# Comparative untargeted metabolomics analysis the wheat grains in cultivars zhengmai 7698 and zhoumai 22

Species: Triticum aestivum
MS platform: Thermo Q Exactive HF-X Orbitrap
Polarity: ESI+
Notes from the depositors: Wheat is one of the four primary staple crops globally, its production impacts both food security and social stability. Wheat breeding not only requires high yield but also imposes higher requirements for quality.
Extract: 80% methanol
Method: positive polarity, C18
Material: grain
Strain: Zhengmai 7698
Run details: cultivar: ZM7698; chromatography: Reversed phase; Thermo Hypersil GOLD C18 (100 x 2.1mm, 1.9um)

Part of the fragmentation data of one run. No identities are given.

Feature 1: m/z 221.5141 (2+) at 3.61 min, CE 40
pk 58.066 100, pk 74.061 5, pk 104.107 7, pk 148.076 6, pk 160.076 7, pk 175.088 4

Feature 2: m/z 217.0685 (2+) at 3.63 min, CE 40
pk 55.935 13, pk 114.948 12, pk 114.985 25, pk 130.979 34, pk 138.995 22, pk 148.990 13, pk 158.974 100, pk 170.914 29, pk 172.990 17, pk 173.998 13, pk 176.985 50, pk 177.957 29, pk 183.912 47, pk 188.925 35, pk 199.943 11, pk 201.922 21, pk 202.964 31, pk 217.068 26

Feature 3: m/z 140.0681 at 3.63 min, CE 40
pk 125.024 100

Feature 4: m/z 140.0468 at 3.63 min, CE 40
pk 63.965 28, pk 97.029 36, pk 116.966 39, pk 125.023 100, pk 130.982 42, pk 140.046 90

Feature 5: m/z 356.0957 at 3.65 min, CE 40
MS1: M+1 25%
pk 112.001 6, pk 288.923 8, pk 300.961 40, pk 321.926 7, pk 356.096 100

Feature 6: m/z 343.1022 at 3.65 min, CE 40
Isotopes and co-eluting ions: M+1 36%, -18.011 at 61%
pk 117.018 5, pk 156.092 6, pk 178.939 6, pk 181.049 100, pk 200.956 6, pk 215.242 6, pk 300.964 13, pk 329.324 6

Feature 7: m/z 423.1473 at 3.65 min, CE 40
pk 219.748 12, pk 280.812 3, pk 300.977 3, pk 347.896 2, pk 423.147 100

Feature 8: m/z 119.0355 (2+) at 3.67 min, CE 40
pk 55.935 9, pk 56.943 76, pk 62.372 5, pk 64.893 4, pk 68.983 3, pk 72.938 59, pk 74.953 42, pk 88.932 5, pk 90.948 100, pk 100.932 4, pk 102.948 5, pk 104.964 13, pk 108.959 12, pk 136.953 21, pk 150.727 3, pk 216.754 28

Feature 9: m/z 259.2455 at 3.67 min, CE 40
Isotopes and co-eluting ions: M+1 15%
pk 55.935 27, pk 59.032 57, pk 61.011 16, pk 72.938 26, pk 73.047 36, pk 75.027 36, pk 77.042 33, pk 91.058 41, pk 93.037 28, pk 105.073 17, pk 183.912 42, pk 188.897 16, pk 201.924 19, pk 202.911 64, pk 208.884 16, pk 218.074 48, pk 227.939 21, pk 245.229 100

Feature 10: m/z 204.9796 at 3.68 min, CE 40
pk 58.066 100, pk 108.081 4, pk 146.060 3, pk 159.080 3, pk 190.997 4

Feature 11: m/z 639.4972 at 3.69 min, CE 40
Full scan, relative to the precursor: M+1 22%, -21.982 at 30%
pk 57.995 10, pk 196.104 10, pk 214.782 100, pk 214.808 37, pk 300.949 18, pk 458.420 14, pk 563.052 10, pk 639.497 38

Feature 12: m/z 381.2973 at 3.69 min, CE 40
pk 57.069 19, pk 75.100 21, pk 134.078 19, pk 136.848 20, pk 172.879 19, pk 214.785 100, pk 214.819 27, pk 214.861 22, pk 215.241 21, pk 300.974 36, pk 345.146 21, pk 381.299 48

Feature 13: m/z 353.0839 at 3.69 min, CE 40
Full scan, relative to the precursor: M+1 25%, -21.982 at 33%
pk 112.105 24, pk 173.021 89, pk 203.053 62, pk 218.870 30, pk 300.983 56, pk 353.083 100

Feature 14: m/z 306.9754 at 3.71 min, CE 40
pk 55.055 44, pk 69.071 76, pk 72.938 100, pk 84.045 55, pk 88.926 43, pk 90.948 59, pk 98.060 80, pk 132.958 55, pk 144.995 62, pk 174.038 86, pk 174.969 54, pk 175.042 46, pk 208.884 68, pk 216.873 69, pk 216.979 88, pk 234.991 91, pk 261.004 46, pk 300.972 69

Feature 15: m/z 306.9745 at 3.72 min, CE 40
pk 69.071 41, pk 72.938 54, pk 81.071 70, pk 84.045 40, pk 90.948 31, pk 98.060 64, pk 144.996 37, pk 171.139 30, pk 174.038 41, pk 174.968 39, pk 206.890 36, pk 208.882 36, pk 216.872 62, pk 216.980 56, pk 234.990 61, pk 236.878 32, pk 256.869 34, pk 300.955 100

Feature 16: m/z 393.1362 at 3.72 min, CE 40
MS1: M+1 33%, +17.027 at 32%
pk 86.097 11, pk 104.856 8, pk 165.884 12, pk 208.884 11, pk 300.954 15, pk 393.137 100

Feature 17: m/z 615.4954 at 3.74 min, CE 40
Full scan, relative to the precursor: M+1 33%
pk 71.032 46, pk 90.959 44, pk 136.957 47, pk 212.218 51, pk 300.945 61, pk 300.979 100, pk 316.773 53, pk 366.454 52, pk 527.570 55

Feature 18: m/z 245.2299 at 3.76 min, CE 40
pk 55.935 46, pk 59.032 29, pk 75.027 16, pk 77.042 13, pk 91.058 19, pk 183.912 100, pk 185.928 11, pk 188.949 15, pk 198.970 12, pk 201.923 35, pk 202.965 25, pk 203.939 20, pk 213.922 32, pk 216.209 54, pk 216.892 18, pk 220.884 12, pk 227.938 63, pk 245.228 38

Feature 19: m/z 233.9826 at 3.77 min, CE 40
pk 55.935 19, pk 72.938 9, pk 105.980 14, pk 117.979 11, pk 119.995 11, pk 125.985 10, pk 131.000 66, pk 142.016 11, pk 143.995 46, pk 155.995 19, pk 158.011 20, pk 159.990 16, pk 164.957 10, pk 177.956 20, pk 186.006 29, pk 188.022 100, pk 204.017 16, pk 206.032 13

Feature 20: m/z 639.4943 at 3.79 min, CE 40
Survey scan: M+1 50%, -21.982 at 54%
pk 221.778 22, pk 300.948 43, pk 447.972 24, pk 575.790 22, pk 639.498 100

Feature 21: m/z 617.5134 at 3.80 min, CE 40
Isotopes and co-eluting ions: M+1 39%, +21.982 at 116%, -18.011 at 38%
pk 56.895 43, pk 70.044 44, pk 74.067 51, pk 111.952 54, pk 123.066 47, pk 184.086 47, pk 198.866 49, pk 200.126 49, pk 205.103 44, pk 235.918 49, pk 300.946 100, pk 415.895 46

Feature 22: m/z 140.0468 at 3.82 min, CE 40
pk 97.029 37, pk 116.966 30, pk 125.024 100, pk 140.047 86

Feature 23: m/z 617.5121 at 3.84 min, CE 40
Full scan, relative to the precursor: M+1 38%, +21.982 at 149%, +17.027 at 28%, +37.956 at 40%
pk 56.490 12, pk 63.374 10, pk 72.740 13, pk 77.385 12, pk 80.032 11, pk 168.577 11, pk 217.275 100, pk 300.973 25

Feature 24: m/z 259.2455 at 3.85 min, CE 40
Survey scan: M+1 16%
pk 55.935 36, pk 59.032 70, pk 61.011 23, pk 72.938 24, pk 73.047 40, pk 75.027 54, pk 77.042 38, pk 91.058 53, pk 93.037 49, pk 105.073 25, pk 183.913 52, pk 188.897 27, pk 202.912 77, pk 208.884 24, pk 216.892 45, pk 220.922 24, pk 227.939 38, pk 245.229 100

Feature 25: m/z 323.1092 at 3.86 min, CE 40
pk 51.941 11, pk 72.938 6, pk 105.000 8, pk 131.064 7, pk 146.008 9, pk 190.873 13, pk 208.883 28, pk 218.869 100, pk 219.870 18, pk 220.884 11, pk 226.894 9, pk 236.879 8, pk 258.862 18, pk 276.873 30, pk 290.887 9, pk 300.945 13, pk 300.985 12, pk 308.900 66

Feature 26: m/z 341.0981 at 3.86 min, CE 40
pk 251.848 41, pk 258.866 27, pk 267.986 36, pk 300.961 90, pk 341.097 100

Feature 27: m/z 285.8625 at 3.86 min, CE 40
pk 55.935 45, pk 57.071 56, pk 124.039 81, pk 133.102 33, pk 152.057 100, pk 153.060 49, pk 197.891 44, pk 216.256 41, pk 216.891 32, pk 242.059 41, pk 243.062 55, pk 285.863 51

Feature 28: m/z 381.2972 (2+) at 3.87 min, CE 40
pk 66.157 16, pk 121.378 19, pk 152.241 17, pk 217.183 100, pk 217.209 53, pk 300.955 31, pk 324.072 19, pk 337.700 18, pk 381.301 91, pk 571.885 23

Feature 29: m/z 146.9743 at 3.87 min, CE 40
pk 56.943 34, pk 90.948 100, pk 103.940 42, pk 118.943 59

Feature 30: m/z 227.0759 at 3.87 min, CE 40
pk 55.935 33, pk 130.982 9, pk 144.997 10, pk 167.070 8, pk 168.925 7, pk 169.933 7, pk 181.933 5, pk 183.912 100, pk 185.029 10, pk 186.936 4, pk 187.045 6, pk 196.919 10, pk 201.923 42, pk 203.939 10, pk 209.928 8, pk 213.923 11, pk 215.893 16, pk 219.933 10

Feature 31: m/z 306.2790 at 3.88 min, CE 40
pk 69.071 3, pk 81.071 3, pk 84.960 3, pk 98.060 3, pk 171.139 3, pk 174.039 100, pk 175.042 4, pk 208.883 4, pk 216.875 7, pk 263.906 4, pk 273.891 4, pk 291.900 3, pk 300.958 15, pk 306.280 50

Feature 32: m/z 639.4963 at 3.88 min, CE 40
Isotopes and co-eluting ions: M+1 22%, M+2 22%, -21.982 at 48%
pk 78.959 22, pk 87.062 22, pk 128.081 23, pk 240.951 22, pk 300.954 57, pk 377.704 27, pk 454.951 27, pk 639.495 100

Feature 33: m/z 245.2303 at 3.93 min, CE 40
pk 55.935 42, pk 59.032 19, pk 72.938 13, pk 75.027 14, pk 77.042 16, pk 91.058 22, pk 93.037 12, pk 183.912 100, pk 185.929 13, pk 188.949 15, pk 201.923 35, pk 202.965 24, pk 203.939 15, pk 213.923 34, pk 216.891 18, pk 220.884 13, pk 227.938 62, pk 245.228 34

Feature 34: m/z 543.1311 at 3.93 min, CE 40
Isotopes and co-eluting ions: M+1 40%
pk 60.992 30, pk 230.203 33, pk 300.977 50, pk 311.164 40, pk 543.130 100

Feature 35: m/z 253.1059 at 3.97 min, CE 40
pk 55.935 6, pk 99.044 4, pk 117.055 4, pk 136.062 100, pk 137.066 82, pk 180.889 6, pk 183.913 3, pk 197.891 8, pk 208.885 3, pk 208.985 4, pk 213.922 7

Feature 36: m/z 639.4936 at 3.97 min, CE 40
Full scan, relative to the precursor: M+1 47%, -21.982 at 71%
pk 60.073 15, pk 240.005 18, pk 300.964 63, pk 377.320 18, pk 639.497 100

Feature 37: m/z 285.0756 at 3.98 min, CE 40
pk 55.935 3, pk 57.071 5, pk 70.932 2, pk 72.938 2, pk 133.065 2, pk 152.057 24, pk 153.041 3, pk 153.060 24, pk 181.051 3, pk 198.856 3, pk 208.884 6, pk 226.894 6, pk 242.057 19, pk 257.878 2, pk 257.940 2, pk 270.052 14, pk 270.840 5, pk 285.076 100

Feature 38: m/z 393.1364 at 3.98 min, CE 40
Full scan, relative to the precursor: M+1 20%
pk 86.097 5, pk 218.141 23, pk 236.932 4, pk 264.873 6, pk 292.837 5, pk 300.957 6, pk 362.663 4, pk 393.137 100

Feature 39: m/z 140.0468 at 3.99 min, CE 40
pk 62.380 55, pk 116.966 40, pk 125.023 83, pk 140.047 100

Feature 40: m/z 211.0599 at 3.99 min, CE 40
pk 55.935 26, pk 57.034 18, pk 70.066 31, pk 84.960 32, pk 95.050 17, pk 102.970 22, pk 130.981 18, pk 137.060 37, pk 152.930 27, pk 164.970 22, pk 165.056 28, pk 168.926 63, pk 186.936 42, pk 193.050 53, pk 193.088 18, pk 196.921 63, pk 211.058 100

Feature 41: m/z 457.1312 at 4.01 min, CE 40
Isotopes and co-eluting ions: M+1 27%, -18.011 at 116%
pk 56.028 8, pk 62.012 9, pk 63.002 8, pk 264.329 10, pk 300.951 23, pk 457.133 100

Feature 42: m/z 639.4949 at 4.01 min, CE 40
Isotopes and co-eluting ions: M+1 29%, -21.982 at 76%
pk 83.064 7, pk 157.199 7, pk 214.071 100, pk 300.958 25, pk 639.491 29

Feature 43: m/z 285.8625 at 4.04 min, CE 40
pk 55.935 23, pk 57.071 21, pk 93.037 19, pk 124.040 28, pk 152.057 100, pk 153.060 53, pk 176.230 14, pk 197.893 18, pk 198.855 15, pk 203.885 17, pk 213.924 14, pk 218.760 47, pk 218.786 35, pk 242.057 18, pk 243.061 28, pk 253.882 27, pk 271.054 17, pk 285.863 40

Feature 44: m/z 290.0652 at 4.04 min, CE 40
pk 55.935 14, pk 57.071 9, pk 72.938 13, pk 84.960 14, pk 89.899 9, pk 159.028 70, pk 174.039 100, pk 190.873 17, pk 208.883 21, pk 209.891 12, pk 217.269 58, pk 218.868 47, pk 219.876 9, pk 235.891 10, pk 236.881 10, pk 248.876 12, pk 258.864 14, pk 276.874 10

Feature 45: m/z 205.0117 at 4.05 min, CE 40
pk 58.066 100, pk 108.081 3, pk 146.060 3, pk 190.996 5, pk 205.013 3

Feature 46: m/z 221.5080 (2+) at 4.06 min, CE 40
pk 58.066 100, pk 74.061 4, pk 104.107 8, pk 146.060 3, pk 148.076 7, pk 158.059 3, pk 160.076 6, pk 175.087 7

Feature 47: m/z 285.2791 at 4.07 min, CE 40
pk 55.935 7, pk 57.071 7, pk 117.073 5, pk 117.900 4, pk 133.065 5, pk 152.057 100, pk 153.060 76, pk 181.050 7, pk 198.855 7, pk 199.892 5, pk 208.884 16, pk 226.894 13, pk 242.057 49, pk 243.062 7, pk 270.053 28, pk 270.840 14, pk 285.277 8

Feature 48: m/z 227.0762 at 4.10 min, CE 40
pk 55.935 32, pk 90.977 8, pk 130.982 11, pk 144.998 16, pk 167.070 8, pk 168.925 7, pk 169.933 5, pk 183.912 100, pk 185.029 13, pk 185.930 8, pk 186.935 5, pk 187.044 6, pk 196.920 7, pk 201.923 54, pk 203.939 13, pk 209.928 10, pk 213.923 14, pk 219.933 14

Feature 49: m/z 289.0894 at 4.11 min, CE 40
pk 55.935 18, pk 56.011 12, pk 57.071 30, pk 58.909 12, pk 84.960 24, pk 90.977 20, pk 171.138 80, pk 174.039 57, pk 216.189 18, pk 216.225 45, pk 220.888 14, pk 232.873 16, pk 289.090 100

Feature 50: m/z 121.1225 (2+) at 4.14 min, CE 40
pk 55.935 28, pk 58.943 37, pk 62.379 13, pk 64.224 12, pk 72.938 11, pk 75.946 14, pk 78.998 11, pk 84.960 100, pk 88.953 11, pk 91.941 47, pk 92.948 28, pk 97.008 27, pk 111.023 33, pk 119.091 12, pk 129.102 10, pk 163.093 11, pk 216.049 93, pk 217.535 10

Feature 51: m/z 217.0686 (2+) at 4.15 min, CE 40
pk 102.948 12, pk 114.985 25, pk 130.979 35, pk 138.994 16, pk 140.963 11, pk 158.974 100, pk 170.914 22, pk 172.990 11, pk 176.984 43, pk 177.956 34, pk 183.912 42, pk 186.969 11, pk 188.925 35, pk 199.943 12, pk 201.923 20, pk 202.964 32, pk 217.067 26, pk 218.906 21

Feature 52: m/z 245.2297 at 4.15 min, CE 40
pk 55.935 44, pk 59.032 16, pk 72.938 12, pk 75.027 14, pk 77.042 11, pk 91.058 15, pk 183.912 100, pk 185.929 19, pk 201.923 38, pk 202.963 27, pk 203.940 14, pk 213.923 41, pk 216.892 14, pk 218.869 12, pk 219.934 11, pk 227.938 65, pk 231.933 14, pk 245.228 41

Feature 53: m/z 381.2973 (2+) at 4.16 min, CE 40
pk 56.114 9, pk 62.377 17, pk 75.568 11, pk 115.844 9, pk 118.366 10, pk 216.255 100, pk 250.968 12, pk 271.481 10, pk 291.634 9, pk 300.952 14, pk 300.984 13, pk 381.297 31, pk 451.586 10, pk 466.618 10, pk 657.543 11

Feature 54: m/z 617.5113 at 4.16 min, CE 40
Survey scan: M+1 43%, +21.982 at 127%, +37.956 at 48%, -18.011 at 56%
pk 82.104 29, pk 117.030 32, pk 251.200 30, pk 300.966 100, pk 617.514 75

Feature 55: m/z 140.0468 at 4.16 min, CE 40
pk 60.898 23, pk 97.029 24, pk 125.023 100, pk 130.982 33, pk 140.046 70

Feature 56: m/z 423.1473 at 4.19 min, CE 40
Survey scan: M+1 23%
pk 208.884 4, pk 219.146 5, pk 219.172 9, pk 261.096 3, pk 423.146 100

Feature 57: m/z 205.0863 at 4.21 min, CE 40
pk 58.066 100, pk 108.081 4, pk 146.060 3, pk 190.997 4

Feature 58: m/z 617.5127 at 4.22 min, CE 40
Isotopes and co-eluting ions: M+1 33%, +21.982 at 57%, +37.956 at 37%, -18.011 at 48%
pk 97.927 52, pk 132.133 52, pk 219.249 62, pk 300.955 100, pk 376.149 60, pk 617.506 62

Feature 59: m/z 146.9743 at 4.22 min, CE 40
pk 56.943 47, pk 68.036 30, pk 74.953 60, pk 85.887 29, pk 90.948 100, pk 118.943 36

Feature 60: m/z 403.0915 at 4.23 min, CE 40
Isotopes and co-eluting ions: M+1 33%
pk 54.143 15, pk 56.497 14, pk 57.625 15, pk 65.675 17, pk 68.793 15, pk 97.029 100, pk 180.333 16, pk 214.506 35, pk 214.545 71, pk 214.584 19, pk 221.521 27, pk 221.542 37, pk 226.078 15, pk 300.960 34, pk 317.578 15
